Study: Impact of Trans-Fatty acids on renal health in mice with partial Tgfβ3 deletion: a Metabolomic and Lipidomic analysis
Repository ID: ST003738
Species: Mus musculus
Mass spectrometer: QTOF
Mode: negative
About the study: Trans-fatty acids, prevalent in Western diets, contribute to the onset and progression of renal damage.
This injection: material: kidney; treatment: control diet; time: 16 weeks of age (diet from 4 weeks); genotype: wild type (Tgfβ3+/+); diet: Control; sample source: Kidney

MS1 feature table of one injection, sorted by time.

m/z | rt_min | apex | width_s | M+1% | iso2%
355.029 | 29.71 | 2.0e3 | 285 | - | -
439.889 | 29.71 | 1.1e3 | 84 | - | -
294.885 | 29.71 | 8.8e2 | 10 | - | -
376.949 | 29.72 | 1.1e3 | 34 | - | -
166.866 | 29.72 | 9.6e2 | 15 | - | -
339.878 | 29.72 | 9.4e2 | 13 | - | -
236.947 | 29.74 | 9.7e2 | 17 | - | -
353.857 | 29.76 | 1.1e3 | 87 | - | -
181.992 | 29.76 | 9.8e2 | 86 | - | -
305.917 | 29.76 | 9.1e2 | 9 | - | -
592.966 | 29.77 | 8.9e2 | 13 | - | -
166.994 | 29.79 | 3.2e3 | 327 | - | -
173.910 | 29.79 | 1.2e3 | 10 | - | -
350.860 | 29.79 | 9.7e2 | 11 | - | -
178.953 | 29.81 | 1.3e3 | 40 | - | -
472.836 | 29.81 | 1.1e3 | 66 | - | -
236.928 | 29.82 | 1.3e3 | 78 | - | -
250.982 | 29.82 | 9.1e2 | 19 | - | -
128.974 | 29.84 | 1.1e3 | 10 | - | -
336.876 | 29.86 | 1.3e3 | 27 | - | -
308.907 | 29.89 | 1.0e3 | 35 | - | -
1030.932 | 29.91 | 9.1e2 | 73 | - | -
188.934 | 29.92 | 1.3e3 | 12 | - | -
367.905 | 29.92 | 9.6e2 | 15 | - | -
303.882 | 29.92 | 9.1e2 | 17 | - | -
272.866 | 29.94 | 9.8e2 | 16 | - | -
137.900 | 29.96 | 1.6e3 | 370 | - | -
188.948 | 29.96 | 1.6e3 | 12 | - | -
336.859 | 29.96 | 1.3e3 | 12 | - | -
301.932 | 29.96 | 1.0e3 | 300 | - | -
592.835 | 29.96 | 1.0e3 | 65 | - | -
305.914 | 29.97 | 1.0e3 | 10 | - | -
195.948 | 29.97 | 8.8e2 | 51 | - | -
143.937 | 29.99 | 1.5e3 | 132 | - | -
308.860 | 29.99 | 1.1e3 | 62 | - | -
840.954 | 29.99 | 1.0e3 | 57 | - | -
460.000 | 30.01 | 9.8e2 | 49 | - | -
233.930 | 30.04 | 9.8e2 | 26 | - | -
290.932 | 30.06 | 1.1e3 | 11 | - | -
352.921 | 30.07 | 9.5e2 | 22 | - | -
200.987 | 30.07 | 9.1e2 | 41 | - | -
264.999 | 30.09 | 1.1e3 | 117 | - | -
576.860 | 30.09 | 9.0e2 | 35 | - | -
521.991 | 30.11 | 1.4e3 | 262 | - | -
213.916 | 30.11 | 1.4e3 | 204 | - | -
294.886 | 30.11 | 1.1e3 | 21 | - | -
353.857 | 30.12 | 9.7e2 | 18 | - | -
340.855 | 30.14 | 1.2e3 | 8 | - | -
256.894 | 30.14 | 9.3e2 | 17 | - | -
191.931 | 30.16 | 1.5e3 | 11 | - | -
612.957 | 30.16 | 1.1e3 | 28 | - | -
118.980 | 30.17 | 1.9e3 | 434 | - | -
365.889 | 30.17 | 1.2e3 | 112 | - | -
113.942 | 30.17 | 8.9e2 | 20 | - | -
179.904 | 30.19 | 1.2e3 | 67 | - | -
310.963 | 30.21 | 1.3e3 | 277 | - | -
329.958 | 30.21 | 1.0e3 | 41 | - | -
530.866 | 30.24 | 9.1e2 | 69 | - | -
340.204 | 30.24 | 8.9e2 | 21 | - | -
173.909 | 30.26 | 1.0e3 | 28 | - | -
160.976 | 30.27 | 2.0e3 | 10 | - | -
188.945 | 30.27 | 1.5e3 | 23 | - | -
146.923 | 30.29 | 2.7e3 | 11 | - | -
246.936 | 30.29 | 9.4e2 | 13 | - | -
216.868 | 30.29 | 9.0e2 | 7 | - | -
188.934 | 30.31 | 1.5e3 | 8 | - | -
336.859 | 30.32 | 1.2e3 | 18 | - | -
290.932 | 30.32 | 1.0e3 | 20 | - | -
134.988 | 30.32 | 9.9e2 | 48 | - | -
336.866 | 30.34 | 1.5e3 | 19 | - | -
164.836 | 30.34 | 9.9e2 | 30 | - | -
303.883 | 30.34 | 9.0e2 | 18 | - | -
144.871 | 30.36 | 8.8e2 | 23 | - | -
150.961 | 30.37 | 1.3e3 | 265 | - | -
297.901 | 30.37 | 1.2e3 | 293 | - | -
141.889 | 30.37 | 1.0e3 | 40 | - | -
337.866 | 30.37 | 9.3e2 | 11 | - | -
233.930 | 30.41 | 1.0e3 | 5 | - | -
97.946 | 30.41 | 9.4e2 | 25 | - | -
219.931 | 30.41 | 9.2e2 | 20 | - | -
148.953 | 30.44 | 1.4e3 | 32 | - | -
163.927 | 30.44 | 1.2e3 | 9 | - | -
88.934 | 30.44 | 1.1e3 | 48 | - | -
295.989 | 30.44 | 9.7e2 | 33 | - | -
174.878 | 30.47 | 2.3e3 | 699 | - | -
196.920 | 30.47 | 9.8e2 | 8 | - | -
572.962 | 30.47 | 9.2e2 | 26 | - | -
329.029 | 30.49 | 2.2e3 | 197 | - | -
447.973 | 30.49 | 2.0e3 | 245 | - | -
178.954 | 30.49 | 1.5e3 | 145 | - | -
152.899 | 30.49 | 1.5e3 | 99 | - | -
308.907 | 30.49 | 1.1e3 | 34 | - | -
217.953 | 30.52 | 9.7e2 | 7 | - | -
294.993 | 30.56 | 2.8e3 | 302 | - | -
305.861 | 30.56 | 9.7e2 | 29 | - | -
542.824 | 30.56 | 9.3e2 | 28 | - | -
178.993 | 30.57 | 1.3e3 | 110 | - | -
131.996 | 30.57 | 9.5e2 | 23 | - | -
337.870 | 30.57 | 9.0e2 | 13 | - | -
200.987 | 30.57 | 8.9e2 | 14 | - | -
353.857 | 30.59 | 9.5e2 | 25 | - | -
274.863 | 30.59 | 9.3e2 | 10 | - | -
740.081 | 30.59 | 8.8e2 | 129 | - | -
188.933 | 30.61 | 1.5e3 | 15 | - | -
339.988 | 30.61 | 1.2e3 | 306 | - | -
225.897 | 30.62 | 1.1e3 | 53 | - | -
219.932 | 30.62 | 1.1e3 | 19 | - | -
607.039 | 30.62 | 9.3e2 | 84 | - | -
113.942 | 30.64 | 9.4e2 | 7 | - | -
178.956 | 30.66 | 1.1e3 | 12 | - | -
366.905 | 30.67 | 1.5e3 | 386 | - | -
236.927 | 30.67 | 1.1e3 | 57 | - | -
336.869 | 30.69 | 1.3e3 | 10 | - | -
188.948 | 30.69 | 1.2e3 | 4 | - | -
295.993 | 30.69 | 1.1e3 | 10 | - | -
173.909 | 30.69 | 9.7e2 | 7 | - | -
342.852 | 30.71 | 1.4e3 | 28 | - | -
236.950 | 30.71 | 1.2e3 | 10 | - | -
201.894 | 30.71 | 9.5e2 | 34 | - | -
170.911 | 30.71 | 9.4e2 | 38 | - | -
84.939 | 30.72 | 1.1e3 | 8 | - | -
162.933 | 30.72 | 1.0e3 | 84 | - | -
233.930 | 30.72 | 9.6e2 | 23 | - | -
533.020 | 30.74 | 1.2e3 | 200 | - | -
738.946 | 30.76 | 2.4e3 | 462 | - | -
291.883 | 30.76 | 9.8e2 | 29 | - | -
166.867 | 30.76 | 8.8e2 | 22 | - | -
160.976 | 30.77 | 2.2e3 | 9 | - | -
256.934 | 30.77 | 1.3e3 | 225 | - | -
321.897 | 30.77 | 9.4e2 | 11 | - | -
350.860 | 30.77 | 9.1e2 | 6 | - | -
255.010 | 30.79 | 1.9e3 | 194 | - | -
330.898 | 30.79 | 1.1e3 | 20 | - | -
505.803 | 30.79 | 1.0e3 | 57 | - | -
442.833 | 30.79 | 8.8e2 | 33 | - | -
119.932 | 30.81 | 1.4e3 | 178 | - | -
337.867 | 30.81 | 1.0e3 | 15 | - | -
878.087 | 30.81 | 9.8e2 | 178 | - | -
880.085 | 30.81 | 9.4e2 | 155 | - | -
174.909 | 30.82 | 1.0e3 | 64 | - | -
606.038 | 30.84 | 1.6e3 | 309 | - | -
387.879 | 30.84 | 9.2e2 | 12 | - | -
170.988 | 30.84 | 8.9e2 | 17 | - | -
406.861 | 30.86 | 2.4e3 | 675 | - | -
336.864 | 30.86 | 1.9e3 | 10 | - | -
219.966 | 30.86 | 1.6e3 | 254 | - | -
449.971 | 30.86 | 1.1e3 | 199 | - | -
730.050 | 30.86 | 9.9e2 | 179 | - | -
370.003 | 30.87 | 1.8e3 | 303 | - | -
306.910 | 30.87 | 1.1e3 | 7 | - | -
191.931 | 30.89 | 1.2e3 | 34 | - | -
310.963 | 30.89 | 1.2e3 | 78 | - | -
250.982 | 30.89 | 1.1e3 | 58 | - | -
166.924 | 30.91 | 1.2e3 | 197 | - | -
310.861 | 30.92 | 1.1e3 | 76 | - | -
376.949 | 30.92 | 9.3e2 | 22 | - | -
136.863 | 30.94 | 2.3e3 | 338 | - | -
804.069 | 30.94 | 1.0e3 | 299 | - | -
185.926 | 30.96 | 1.3e3 | 148 | - | -
293.987 | 30.97 | 1.5e3 | 279 | - | -
459.002 | 30.97 | 1.4e3 | 301 | - | -
523.988 | 30.97 | 1.0e3 | 22 | - | -
97.946 | 30.97 | 1.0e3 | 16 | - | -
89.918 | 30.97 | 9.2e2 | 9 | - | -
385.981 | 31.01 | 2.2e3 | 304 | - | -
236.950 | 31.01 | 9.5e2 | 17 | - | -
478.827 | 31.01 | 9.0e2 | 14 | - | -
468.832 | 31.02 | 1.3e3 | 88 | - | -
480.879 | 31.02 | 9.1e2 | 13 | - | -
164.837 | 31.02 | 8.8e2 | 12 | - | -
137.899 | 31.04 | 1.3e3 | 8 | - | -
375.951 | 31.06 | 2.9e3 | 195 | - | -
178.955 | 31.06 | 1.5e3 | 9 | - | -
144.922 | 31.06 | 1.1e3 | 20 | - | -
1049.934 | 31.06 | 1.1e3 | 371 | - | -
96.939 | 31.06 | 1.0e3 | 30 | - | -
164.928 | 31.07 | 2.9e3 | 693 | - | -
328.956 | 31.07 | 2.7e3 | 286 | - | -
532.019 | 31.09 | 2.2e3 | 305 | - | -
336.860 | 31.09 | 1.7e3 | 9 | - | -
596.008 | 31.09 | 1.1e3 | 284 | - | -
952.106 | 31.09 | 1.0e3 | 150 | - | -
195.948 | 31.09 | 9.6e2 | 81 | - | -
181.926 | 31.09 | 9.3e2 | 39 | - | -
489.826 | 31.09 | 8.9e2 | 36 | - | -
276.896 | 31.11 | 1.2e3 | 9 | - | -
374.955 | 31.12 | 1.8e3 | 192 | - | -
207.920 | 31.12 | 1.4e3 | 126 | - | -
308.859 | 31.12 | 1.1e3 | 12 | - | -
255.939 | 31.12 | 9.1e2 | 9 | - | -
262.860 | 31.14 | 2.9e3 | 686 | - | -
128.974 | 31.14 | 1.3e3 | 138 | - | -
390.874 | 31.14 | 1.2e3 | 83 | - | -
299.934 | 31.16 | 2.3e3 | 284 | - | -
294.886 | 31.16 | 1.3e3 | 104 | - | -
362.944 | 31.16 | 9.8e2 | 8 | - | -
123.005 | 31.17 | 1.9e3 | 64 | - | -
814.099 | 31.17 | 9.0e2 | 82 | - | -
209.927 | 31.19 | 2.0e3 | 211 | - | -
638.953 | 31.19 | 2.0e3 | 429 | - | -
